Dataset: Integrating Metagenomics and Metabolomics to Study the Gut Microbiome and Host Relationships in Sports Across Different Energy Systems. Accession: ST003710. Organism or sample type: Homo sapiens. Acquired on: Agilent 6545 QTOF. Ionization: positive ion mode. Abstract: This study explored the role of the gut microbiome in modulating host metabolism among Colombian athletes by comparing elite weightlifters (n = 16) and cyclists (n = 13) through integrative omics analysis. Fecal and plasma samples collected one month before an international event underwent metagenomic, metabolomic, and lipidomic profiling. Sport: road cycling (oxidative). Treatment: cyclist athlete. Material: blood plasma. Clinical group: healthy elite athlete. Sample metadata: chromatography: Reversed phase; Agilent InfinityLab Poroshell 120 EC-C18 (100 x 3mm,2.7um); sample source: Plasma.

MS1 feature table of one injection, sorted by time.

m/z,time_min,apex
445.389,17.16,6.0e3
726.558,17.16,3.7e3
149.046,17.16,3.6e3
716.556,17.16,3.2e3
825.559,17.16,3.0e3
868.630,17.16,2.7e3
836.671,17.16,2.6e3
755.542,17.16,2.5e3
356.071,17.18,6.7e3
816.590,17.18,6.4e3
401.363,17.18,4.9e3
764.596,17.18,4.6e3
814.573,17.18,4.1e3
828.607,17.18,4.0e3
535.473,17.18,3.9e3
752.566,17.18,3.7e3
752.523,17.18,3.7e3
818.511,17.18,3.5e3
597.450,17.18,3.3e3
523.438,17.18,2.8e3
441.298,17.18,2.7e3
557.456,17.18,2.7e3
816.626,17.18,2.7e3
599.464,17.18,2.5e3
505.426,17.18,2.4e3
575.499,17.18,2.3e3
754.574,17.18,2.3e3
859.602,17.18,2.2e3
720.553,17.18,2.1e3
809.741,17.18,2.0e3
385.348,17.18,2.0e3
794.511,17.18,1.9e3
820.525,17.18,1.8e3
565.404,17.19,7.0e3
769.672,17.19,5.3e3
591.431,17.19,3.0e3
823.605,17.19,2.6e3
695.508,17.19,2.6e3
840.594,17.19,2.5e3
829.595,17.19,2.4e3
563.499,17.19,2.3e3
767.693,17.19,2.1e3
850.557,17.19,2.1e3
860.615,17.19,2.1e3
563.468,17.21,7.8e3
848.772,17.21,4.4e3
402.359,17.21,2.6e3
853.954,17.21,2.6e3
929.480,17.21,2.2e3
706.583,17.21,1.5e3
577.127,17.22,8.9e3
1074.307,17.22,2.8e3
614.537,17.22,2.7e3
227.201,17.22,2.2e3
850.666,17.22,2.0e3
754.655,17.22,1.9e3
891.501,17.22,1.8e3
597.503,17.22,1.6e3
537.536,17.24,6.4e3
816.215,17.24,5.5e3
897.455,17.24,3.3e3
454.374,17.24,3.0e3
888.485,17.24,2.7e3
854.657,17.24,2.6e3
721.582,17.24,2.5e3
282.053,17.24,2.1e3
830.614,17.24,2.0e3
993.255,17.24,2.0e3
802.620,17.24,1.5e3
859.499,17.26,5.1e3
445.369,17.26,3.0e3
951.483,17.26,2.0e3
560.476,17.26,1.9e3
893.759,17.26,1.7e3
934.808,17.26,1.5e3
579.125,17.27,3.7e3
854.290,17.27,3.1e3
841.488,17.27,2.9e3
878.471,17.27,2.7e3
704.521,17.27,2.5e3
617.517,17.27,2.5e3
878.814,17.27,1.5e3
907.496,17.29,6.1e3
886.524,17.29,3.7e3
699.597,17.29,2.7e3
885.512,17.29,2.6e3
430.090,17.29,2.6e3
1073.309,17.29,2.4e3
993.754,17.29,2.3e3
341.018,17.29,2.0e3
821.660,17.29,1.8e3
876.556,17.29,1.8e3
883.495,17.31,7.2e3
948.467,17.31,6.8e3
284.332,17.31,6.7e3
932.508,17.31,3.1e3
445.120,17.31,2.7e3
573.451,17.31,2.5e3
868.513,17.31,2.5e3
431.087,17.31,2.1e3
722.579,17.31,2.0e3
888.803,17.32,6.3e3
876.802,17.32,4.1e3
327.382,17.32,3.4e3
855.647,17.32,2.2e3
898.610,17.32,1.9e3
270.334,17.32,1.9e3
748.606,17.32,1.8e3
736.576,17.32,1.5e3
93.034,17.34,8.7e3
429.242,17.34,5.2e3
900.802,17.34,2.9e3
875.791,17.34,2.4e3
930.491,17.34,2.3e3
1072.307,17.34,2.1e3
135.044,17.34,1.9e3
758.222,17.36,4.5e3
561.488,17.36,4.3e3
850.786,17.36,4.1e3
862.787,17.36,3.2e3
824.769,17.36,2.7e3
369.429,17.36,2.6e3
1068.650,17.36,2.0e3
701.611,17.36,1.7e3
908.508,17.37,8.8e3
579.499,17.37,5.7e3
970.740,17.37,5.3e3
601.481,17.37,4.9e3
854.621,17.37,4.3e3
853.170,17.37,4.3e3
949.229,17.37,3.2e3
849.774,17.37,3.1e3
767.697,17.37,3.1e3
533.446,17.37,2.3e3
926.270,17.37,2.2e3
924.272,17.37,2.2e3
889.488,17.37,2.2e3
612.519,17.37,2.0e3
855.576,17.39,6.6e3
817.214,17.39,5.2e3
357.068,17.39,4.4e3
794.724,17.39,2.3e3
355.285,17.39,2.3e3
549.412,17.39,2.2e3
890.807,17.39,2.2e3
805.601,17.39,2.1e3
802.181,17.39,2.0e3
869.518,17.39,1.4e3
371.317,17.41,8.2e3
516.425,17.41,6.9e3
601.528,17.41,6.3e3
111.044,17.41,5.0e3
890.498,17.41,3.1e3
922.468,17.41,2.9e3
393.320,17.41,2.9e3
802.590,17.41,2.2e3
901.805,17.41,2.1e3
210.186,17.41,2.1e3
753.525,17.41,2.1e3
934.521,17.41,2.0e3
311.295,17.41,1.7e3
571.432,17.41,1.7e3
792.668,17.41,1.7e3
815.214,17.42,7.1e3
515.415,17.42,6.4e3
745.558,17.42,4.9e3
691.566,17.42,4.2e3
948.726,17.42,3.7e3
898.463,17.42,3.6e3
532.440,17.42,3.5e3
860.270,17.42,2.9e3
976.494,17.42,2.6e3
924.481,17.42,2.5e3
842.616,17.42,2.2e3
850.609,17.42,1.9e3
840.590,17.42,1.7e3
312.327,17.44,7.7e3
338.378,17.44,5.5e3
773.625,17.44,5.4e3
537.396,17.44,5.2e3
593.476,17.44,4.4e3
333.336,17.44,4.3e3
874.786,17.44,3.5e3
866.502,17.44,3.0e3
818.214,17.44,2.8e3
740.641,17.44,2.7e3
1067.647,17.44,2.4e3
778.690,17.44,2.0e3
925.272,17.44,2.0e3
279.232,17.46,4.8e3
799.183,17.46,3.9e3
949.470,17.46,3.8e3
674.505,17.46,3.4e3
399.251,17.46,3.0e3
974.480,17.46,2.9e3
887.527,17.46,2.0e3
587.455,17.46,1.9e3
824.939,17.46,1.9e3
566.412,17.47,5.4e3
896.452,17.47,5.3e3
